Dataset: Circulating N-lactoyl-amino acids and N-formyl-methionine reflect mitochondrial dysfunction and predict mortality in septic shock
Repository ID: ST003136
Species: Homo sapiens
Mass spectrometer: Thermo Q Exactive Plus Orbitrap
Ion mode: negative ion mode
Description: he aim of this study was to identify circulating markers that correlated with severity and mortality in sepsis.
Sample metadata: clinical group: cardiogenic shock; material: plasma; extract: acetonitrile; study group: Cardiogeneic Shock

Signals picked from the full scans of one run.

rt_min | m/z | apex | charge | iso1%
1.95 | 197.043 | 1.2e5 | - | -
1.95 | 171.056 | 1.1e5 | - | -
1.95 | 168.981 | 9.3e4 | - | -
1.95 | 125.900 | 9.1e4 | - | -
1.95 | 367.037 | 7.8e4 | - | -
1.95 | 160.868 | 5.0e4 | - | -
1.95 | 175.025 | 5.0e4 | - | -
1.95 | 213.017 | 5.0e4 | - | -
1.95 | 116.051 | 5.0e4 | - | -
1.95 | 220.976 | 4.2e4 | - | -
1.95 | 604.327 | 4.1e4 | - | -
1.95 | 369.034 | 3.9e4 | - | -
1.95 | 202.996 | 3.2e4 | - | -
1.95 | 173.046 | 3.2e4 | - | -
1.97 | 314.107 | 6.7e5 | 1 | 14
1.97 | 132.868 | 2.6e5 | - | -
1.97 | 584.357 | 1.3e5 | - | -
1.97 | 271.094 | 8.1e4 | - | -
1.97 | 397.223 | 8.0e4 | 1 | 28
1.97 | 221.039 | 5.5e4 | - | -
1.97 | 283.076 | 5.4e4 | - | -
1.97 | 213.063 | 5.2e4 | - | -
1.97 | 175.985 | 4.7e4 | - | -
1.97 | 177.056 | 4.0e4 | - | -
1.97 | 166.984 | 3.3e4 | - | -
1.97 | 197.093 | 3.3e4 | - | -
1.99 | 183.066 | 1.9e5 | - | -
1.99 | 284.112 | 1.3e5 | - | -
1.99 | 160.040 | 7.8e4 | - | -
1.99 | 223.055 | 7.2e4 | - | -
1.99 | 487.328 | 5.3e4 | - | -
1.99 | 330.102 | 4.4e4 | - | -
1.99 | 307.071 | 3.7e4 | - | -
1.99 | 638.403 | 3.5e4 | - | -
1.99 | 114.056 | 3.5e4 | - | -
1.99 | 581.241 | 3.2e4 | - | -
2.01 | 252.070 | 5.8e5 | 1 | 12
2.01 | 227.129 | 3.8e5 | 1 | 14
2.01 | 145.087 | 2.0e5 | - | -
2.01 | 179.035 | 1.7e5 | - | -
2.01 | 242.176 | 1.6e5 | 1 | 18
2.01 | 451.307 | 1.5e5 | - | -
2.01 | 102.020 | 1.3e5 | - | -
2.01 | 123.027 | 1.1e5 | - | -
2.01 | 221.067 | 9.1e4 | - | -
2.01 | 136.991 | 8.6e4 | - | -
2.01 | 610.373 | 8.0e4 | 1 | 36
2.01 | 218.082 | 6.4e4 | - | -
2.01 | 171.066 | 6.3e4 | - | -
2.01 | 239.093 | 5.3e4 | - | -
2.01 | 163.051 | 5.2e4 | - | -
2.01 | 179.071 | 5.0e4 | - | -
2.01 | 237.077 | 4.5e4 | - | -
2.01 | 143.035 | 4.2e4 | - | -
2.01 | 211.030 | 4.1e4 | - | -
2.01 | 131.069 | 3.5e4 | - | -
2.01 | 169.087 | 3.5e4 | - | -
2.01 | 311.140 | 3.4e4 | - | -
2.01 | 121.041 | 3.4e4 | - | -
2.03 | 200.129 | 2.3e5 | 1 | 11
2.03 | 178.815 | 1.2e5 | - | -
2.03 | 176.072 | 9.9e4 | - | -
2.03 | 258.044 | 8.7e4 | - | -
2.03 | 120.057 | 4.0e4 | - | -
2.03 | 244.029 | 3.9e4 | - | -
2.03 | 636.389 | 3.3e4 | - | -
2.05 | 582.341 | 1.2e5 | - | -
2.05 | 186.077 | 6.7e4 | - | -
2.05 | 558.333 | 5.5e4 | - | -
2.05 | 634.374 | 3.7e4 | - | -
2.05 | 198.041 | 3.4e4 | - | -
2.07 | 391.286 | 4.7e5 | 1 | 28
2.07 | 125.036 | 9.6e4 | - | -
2.07 | 152.044 | 6.4e4 | - | -
2.07 | 132.997 | 6.2e4 | - | -
2.07 | 351.020 | 4.4e4 | - | -
2.07 | 142.087 | 4.3e4 | - | -
2.07 | 858.523 | 3.6e4 | - | -
2.07 | 204.124 | 3.5e4 | - | -
2.07 | 412.985 | 3.3e4 | - | -
2.08 | 222.765 | 3.0e5 | - | -
2.08 | 224.763 | 2.1e5 | - | -
2.08 | 333.994 | 7.4e4 | - | -
2.08 | 124.052 | 6.8e4 | - | -
2.08 | 246.770 | 5.6e4 | - | -
2.08 | 145.041 | 5.1e4 | - | -
2.08 | 586.335 | 4.6e4 | - | -
2.08 | 601.335 | 4.3e4 | - | -
2.08 | 587.346 | 4.1e4 | - | -
2.08 | 149.047 | 3.8e4 | - | -
2.08 | 538.352 | 3.7e4 | - | -
2.08 | 74.033 | 3.2e4 | - | -
2.10 | 167.852 | 2.6e5 | - | -
2.10 | 626.347 | 1.8e5 | 1 | 32
2.10 | 301.683 | 1.6e5 | - | -
2.10 | 220.767 | 1.3e5 | - | -
2.10 | 566.366 | 1.2e5 | - | -
2.10 | 248.768 | 1.2e5 | - | -
2.10 | 305.679 | 1.0e5 | - | -
2.10 | 331.996 | 8.0e4 | - | -
2.10 | 243.766 | 7.8e4 | - | -
2.10 | 605.367 | 7.7e4 | - | -
2.10 | 166.059 | 7.6e4 | - | -
2.10 | 600.271 | 7.6e4 | - | -
2.10 | 604.282 | 7.2e4 | - | -
2.10 | 182.840 | 7.1e4 | - | -
2.10 | 160.106 | 6.1e4 | - | -
2.10 | 434.292 | 5.6e4 | - | -
2.10 | 253.967 | 5.5e4 | - | -
2.10 | 299.685 | 4.7e4 | - | -
2.10 | 452.310 | 4.7e4 | - | -
2.10 | 241.768 | 3.6e4 | - | -
2.12 | 151.040 | 7.8e5 | - | -
2.12 | 201.078 | 7.5e5 | 1 | 10
2.12 | 115.004 | 4.7e5 | - | -
2.12 | 189.004 | 4.2e5 | 1 | 7
2.12 | 169.850 | 3.7e5 | - | -
2.12 | 179.844 | 3.0e5 | - | -
2.12 | 181.842 | 2.6e5 | - | -
2.12 | 117.019 | 2.3e5 | - | -
2.12 | 114.986 | 2.2e5 | - | -
2.12 | 303.681 | 1.9e5 | - | -
2.12 | 584.384 | 1.5e5 | - | -
2.12 | 598.252 | 1.4e5 | 1 | 33
2.12 | 176.850 | 1.3e5 | - | -
2.12 | 182.825 | 1.1e5 | - | -
2.12 | 268.930 | 1.1e5 | - | -
2.12 | 147.066 | 1.0e5 | - | -
2.12 | 602.262 | 8.5e4 | - | -
2.12 | 226.956 | 8.1e4 | - | -
2.12 | 255.965 | 6.5e4 | - | -
2.12 | 214.018 | 5.7e4 | - | -
2.12 | 147.045 | 5.2e4 | - | -
2.12 | 160.843 | 4.6e4 | - | -
2.12 | 355.168 | 4.4e4 | - | -
2.12 | 104.026 | 4.2e4 | - | -
2.12 | 135.020 | 4.0e4 | - | -
2.12 | 479.148 | 3.7e4 | - | -
2.14 | 602.347 | 6.4e5 | 1 | 35
2.14 | 574.252 | 3.9e5 | 1 | 28
2.14 | 93.035 | 3.5e5 | 1 | 7
2.14 | 127.040 | 2.3e5 | - | -
2.14 | 568.362 | 1.5e5 | - | -
2.14 | 585.331 | 1.5e5 | - | -
2.14 | 161.009 | 1.2e5 | - | -
2.14 | 270.928 | 1.0e5 | - | -
2.14 | 207.051 | 8.3e4 | - | -
2.14 | 228.954 | 8.2e4 | - | -
2.14 | 506.324 | 7.9e4 | 1 | 38
2.14 | 437.133 | 6.9e4 | - | -
2.14 | 179.930 | 5.9e4 | - | -
2.14 | 331.130 | 4.5e4 | - | -
2.14 | 862.553 | 4.5e4 | - | -
2.14 | 317.099 | 4.4e4 | - | -
2.14 | 245.764 | 4.1e4 | - | -
2.14 | 477.150 | 3.5e4 | - | -
2.14 | 859.533 | 3.4e4 | - | -
2.16 | 561.331 | 8.6e5 | - | -
2.16 | 73.030 | 6.1e5 | - | -
2.16 | 563.347 | 5.3e5 | 1 | 29
2.16 | 565.363 | 4.3e5 | - | -
2.16 | 337.004 | 2.9e5 | 1 | 13
2.16 | 604.363 | 2.3e5 | - | -
2.16 | 250.766 | 1.1e5 | - | -
2.16 | 600.331 | 1.0e5 | - | -
2.16 | 439.132 | 6.3e4 | - | -
2.16 | 833.520 | 5.7e4 | - | -
2.16 | 181.928 | 5.4e4 | - | -
2.16 | 184.823 | 4.3e4 | - | -
2.16 | 617.366 | 4.0e4 | - | -
2.16 | 559.316 | 4.0e4 | - | -
2.18 | 557.355 | 1.1e5 | - | -
2.18 | 171.848 | 1.0e5 | - | -
2.18 | 287.612 | 8.2e4 | 2 | 42
2.18 | 78.922 | 6.5e4 | - | -
2.18 | 221.118 | 6.2e4 | - | -
2.18 | 508.339 | 6.0e4 | - | -
2.18 | 162.077 | 5.9e4 | - | -
2.18 | 226.761 | 5.3e4 | - | -
2.18 | 577.335 | 5.0e4 | - | -
2.18 | 628.362 | 4.8e4 | - | -
2.18 | 642.378 | 4.0e4 | - | -
2.20 | 230.977 | 3.1e5 | 1 | 11
2.20 | 554.365 | 1.9e5 | - | -
2.20 | 121.026 | 1.5e5 | - | -
2.20 | 257.078 | 1.3e5 | - | -
2.20 | 350.151 | 5.1e4 | - | -
2.20 | 569.366 | 4.6e4 | - | -
2.20 | 640.362 | 4.3e4 | - | -
2.20 | 390.980 | 3.9e4 | - | -
2.20 | 835.534 | 3.2e4 | - | -
2.22 | 203.033 | 1.1e5 | - | -
2.22 | 194.057 | 9.9e4 | - | -
2.22 | 564.331 | 6.8e4 | - | -
2.22 | 102.056 | 6.5e4 | - | -
2.22 | 388.981 | 4.4e4 | - | -
2.24 | 583.382 | 7.2e5 | - | -
2.24 | 273.088 | 1.9e5 | 1 | 15
2.24 | 197.057 | 1.6e5 | - | -
2.24 | 121.025 | 1.6e5 | - | -
2.24 | 105.038 | 1.0e5 | - | -
2.24 | 566.347 | 6.4e4 | - | -
2.24 | 77.040 | 6.1e4 | - | -
2.24 | 187.028 | 5.1e4 | - | -
2.24 | 133.066 | 4.8e4 | - | -
2.24 | 505.314 | 3.9e4 | - | -
2.24 | 132.067 | 3.5e4 | - | -
2.24 | 287.104 | 3.3e4 | - | -
2.26 | 254.623 | 5.3e5 | 2 | 33
2.26 | 124.040 | 5.1e5 | 1 | 9
2.26 | 152.055 | 3.4e5 | 1 | 10
2.26 | 111.020 | 3.3e5 | - | -
2.26 | 136.892 | 2.9e5 | - | -
2.26 | 135.045 | 2.6e5 | 1 | 12
2.26 | 91.056 | 2.0e5 | - | -
2.26 | 167.083 | 1.4e5 | - | -
2.26 | 121.033 | 1.2e5 | - | -
2.26 | 135.895 | 1.1e5 | - | -
2.26 | 616.362 | 1.1e5 | - | -
2.26 | 123.036 | 6.0e4 | - | -
2.26 | 285.062 | 5.6e4 | - | -
2.26 | 115.015 | 4.4e4 | - | -
2.26 | 213.078 | 4.1e4 | - | -
2.26 | 151.045 | 3.5e4 | - | -
2.26 | 179.046 | 3.4e4 | - | -
2.26 | 210.008 | 3.4e4 | - | -
2.28 | 113.036 | 1.3e5 | - | -
2.28 | 176.817 | 5.4e4 | - | -
2.28 | 140.986 | 5.2e4 | - | -
2.28 | 305.187 | 5.2e4 | - | -
2.28 | 125.900 | 4.6e4 | - | -
2.28 | 106.047 | 4.4e4 | - | -
2.28 | 132.900 | 4.3e4 | - | -
2.28 | 319.005 | 4.3e4 | - | -
2.28 | 180.813 | 4.1e4 | - | -
2.28 | 261.631 | 3.9e4 | - | -
2.28 | 228.161 | 3.7e4 | - | -
2.28 | 143.021 | 3.7e4 | - | -
2.28 | 255.088 | 3.6e4 | - | -
2.30 | 538.335 | 6.0e5 | 1 | 20
2.30 | 562.334 | 2.3e5 | - | -
2.30 | 553.335 | 1.3e5 | - | -
2.30 | 504.309 | 1.2e5 | - | -
2.30 | 554.392 | 7.5e4 | - | -
2.30 | 358.211 | 6.9e4 | - | -
2.30 | 211.083 | 4.8e4 | - | -
2.32 | 143.046 | 1.3e5 | - | -
2.32 | 178.815 | 9.2e4 | - | -
2.32 | 198.114 | 6.9e4 | - | -
2.32 | 436.284 | 4.8e4 | - | -
2.32 | 194.997 | 4.3e4 | - | -
2.34 | 580.326 | 2.1e5 | - | -
2.34 | 498.263 | 1.6e5 | 1 | 26
2.34 | 106.044 | 1.4e5 | - | -
2.34 | 526.294 | 1.3e5 | 1 | 38
2.34 | 576.331 | 1.3e5 | - | -
2.34 | 653.391 | 1.0e5 | 1 | 42
2.34 | 174.044 | 5.9e4 | - | -
2.34 | 566.385 | 5.6e4 | - | -
2.34 | 433.236 | 4.6e4 | - | -
2.34 | 596.358 | 4.4e4 | - | -
2.34 | 435.252 | 4.2e4 | - | -
2.36 | 556.326 | 6.7e5 | 1 | 26
2.36 | 480.310 | 6.5e5 | 1 | 29
2.36 | 552.331 | 4.2e5 | - | -
2.36 | 357.207 | 3.0e5 | - | -
2.36 | 119.050 | 2.1e5 | - | -
2.36 | 530.302 | 1.4e5 | 1 | 28
2.36 | 636.350 | 7.5e4 | - | -
2.36 | 343.213 | 5.7e4 | - | -
2.36 | 139.051 | 5.6e4 | - | -
2.36 | 237.125 | 5.4e4 | - | -
2.36 | 669.389 | 5.2e4 | - | -
2.36 | 259.130 | 5.0e4 | - | -
2.36 | 223.134 | 4.6e4 | - | -
2.36 | 475.328 | 4.3e4 | - | -
2.36 | 656.273 | 4.0e4 | - | -
2.36 | 243.018 | 3.7e4 | - | -
2.36 | 319.140 | 3.2e4 | - | -
2.36 | 160.040 | 3.2e4 | - | -
2.38 | 478.295 | 8.6e5 | 1 | 27
2.38 | 181.051 | 8.1e5 | 1 | 12
2.38 | 204.067 | 7.1e5 | 1 | 12
2.38 | 452.279 | 6.4e5 | - | -
2.38 | 199.109 | 1.8e5 | - | -
2.38 | 409.236 | 1.3e5 | - | -
2.38 | 502.296 | 1.2e5 | - | -
2.38 | 503.298 | 7.2e4 | - | -
2.38 | 275.056 | 6.1e4 | - | -
2.38 | 265.065 | 4.1e4 | - | -
2.38 | 241.075 | 3.6e4 | - | -
2.38 | 134.047 | 3.4e4 | - | -
2.38 | 475.266 | 3.2e4 | - | -
2.38 | 257.130 | 3.2e4 | - | -
2.40 | 256.133 | 7.4e5 | - | -
2.40 | 130.066 | 6.4e5 | - | -
2.40 | 526.315 | 3.1e5 | - | -
2.40 | 180.013 | 2.4e5 | - | -
2.40 | 194.046 | 2.3e5 | 1 | 9
2.40 | 309.055 | 2.2e5 | 1 | 14
2.40 | 277.156 | 8.6e4 | - | -
2.40 | 152.012 | 8.1e4 | - | -
2.40 | 535.315 | 8.0e4 | - | -
2.40 | 239.079 | 7.9e4 | - | -
2.40 | 134.865 | 6.9e4 | - | -
2.40 | 125.900 | 6.2e4 | - | -
2.40 | 509.300 | 5.9e4 | - | -
2.40 | 163.040 | 5.7e4 | - | -
2.40 | 136.863 | 3.5e4 | - | -
2.40 | 447.182 | 3.5e4 | - | -
2.40 | 491.240 | 3.5e4 | - | -
2.40 | 149.945 | 3.2e4 | - | -
2.42 | 124.002 | 1.9e5 | - | -
2.42 | 540.366 | 4.9e4 | - | -
2.42 | 183.078 | 3.6e4 | - | -
2.44 | 113.024 | 5.5e5 | - | -
2.44 | 217.073 | 2.3e5 | - | -
2.44 | 166.051 | 8.3e4 | - | -
2.44 | 110.036 | 7.0e4 | - | -
2.44 | 160.868 | 3.7e4 | - | -
2.44 | 135.097 | 3.3e4 | - | -
2.46 | 165.033 | 1.3e5 | - | -
2.46 | 578.246 | 9.3e4 | - | -
2.46 | 250.019 | 7.6e4 | - | -
2.46 | 158.871 | 4.1e4 | - | -
2.48 | 263.044 | 9.3e4 | - | -
2.48 | 223.001 | 8.2e4 | - | -
2.48 | 660.375 | 5.1e4 | - | -
2.50 | 512.269 | 3.5e5 | 1 | 34
2.50 | 165.048 | 1.6e5 | - | -
2.50 | 98.967 | 1.1e5 | - | -
2.50 | 527.319 | 9.4e4 | - | -
2.50 | 153.019 | 8.1e4 | - | -
2.50 | 249.024 | 7.2e4 | - | -
2.50 | 503.323 | 5.5e4 | - | -
2.50 | 143.916 | 5.3e4 | - | -
2.50 | 169.123 | 5.2e4 | - | -
2.50 | 264.967 | 5.1e4 | - | -
2.50 | 291.035 | 4.8e4 | - | -
2.50 | 202.998 | 4.5e4 | - | -
2.50 | 558.281 | 4.2e4 | - | -
2.50 | 153.067 | 3.4e4 | - | -
2.52 | 187.024 | 6.3e5 | 1 | 7
2.52 | 353.073 | 5.3e5 | 1 | 12
2.52 | 683.347 | 2.1e5 | 1 | 43
2.52 | 453.282 | 1.7e5 | - | -
2.52 | 367.156 | 1.3e5 | 2 | 48
2.52 | 469.227 | 7.4e4 | - | -
2.52 | 150.018 | 7.2e4 | - | -
2.52 | 424.094 | 6.3e4 | - | -
2.52 | 273.044 | 5.1e4 | - | -
2.52 | 534.252 | 5.0e4 | - | -
2.52 | 158.993 | 4.8e4 | - | -
2.52 | 130.999 | 3.8e4 | - | -
2.52 | 528.295 | 3.5e4 | - | -
2.52 | 655.406 | 3.3e4 | - | -
2.54 | 699.342 | 6.2e5 | 1 | 39
2.54 | 113.024 | 5.8e5 | - | -
2.54 | 166.039 | 4.5e5 | - | -
2.54 | 145.051 | 4.4e5 | - | -
2.54 | 474.263 | 1.5e5 | - | -
2.54 | 143.071 | 1.2e5 | - | -
2.54 | 141.019 | 1.1e5 | - | -
2.54 | 175.985 | 1.0e5 | - | -
2.54 | 122.036 | 1.0e5 | - | -
2.54 | 269.027 | 1.0e5 | - | -
2.54 | 256.628 | 9.5e4 | - | -
2.54 | 227.067 | 9.3e4 | - | -
2.54 | 175.098 | 8.6e4 | - | -
2.54 | 369.047 | 6.8e4 | - | -
2.54 | 213.086 | 5.7e4 | - | -
2.54 | 227.093 | 4.7e4 | - | -
2.54 | 182.989 | 4.6e4 | - | -
2.54 | 287.088 | 3.2e4 | - | -
2.57 | 236.093 | 5.9e5 | 1 | 12
2.57 | 295.112 | 4.2e5 | 2 | 30
2.57 | 199.098 | 2.4e5 | - | -
2.57 | 100.988 | 2.1e5 | - | -
2.57 | 328.162 | 2.0e5 | 2 | 34
2.57 | 247.045 | 1.6e5 | - | -
2.57 | 195.066 | 1.4e5 | - | -
2.57 | 202.055 | 1.4e5 | - | -
2.57 | 255.125 | 1.3e5 | - | -
2.57 | 71.050 | 1.1e5 | - | -
2.57 | 227.016 | 1.1e5 | - | -
2.57 | 265.108 | 1.0e5 | - | -
2.57 | 203.129 | 9.9e4 | - | -
2.57 | 398.078 | 9.8e4 | - | -
2.57 | 229.073 | 9.3e4 | - | -
2.57 | 262.621 | 8.7e4 | - | -
2.57 | 254.961 | 8.5e4 | - | -
2.57 | 195.114 | 8.2e4 | - | -
2.57 | 205.035 | 7.8e4 | - | -
2.57 | 268.029 | 7.7e4 | - | -
2.57 | 161.028 | 7.3e4 | - | -
2.57 | 450.263 | 7.2e4 | - | -
2.57 | 187.061 | 5.6e4 | - | -
2.57 | 223.020 | 5.4e4 | - | -
2.57 | 186.114 | 4.9e4 | - | -
2.57 | 185.046 | 4.8e4 | - | -
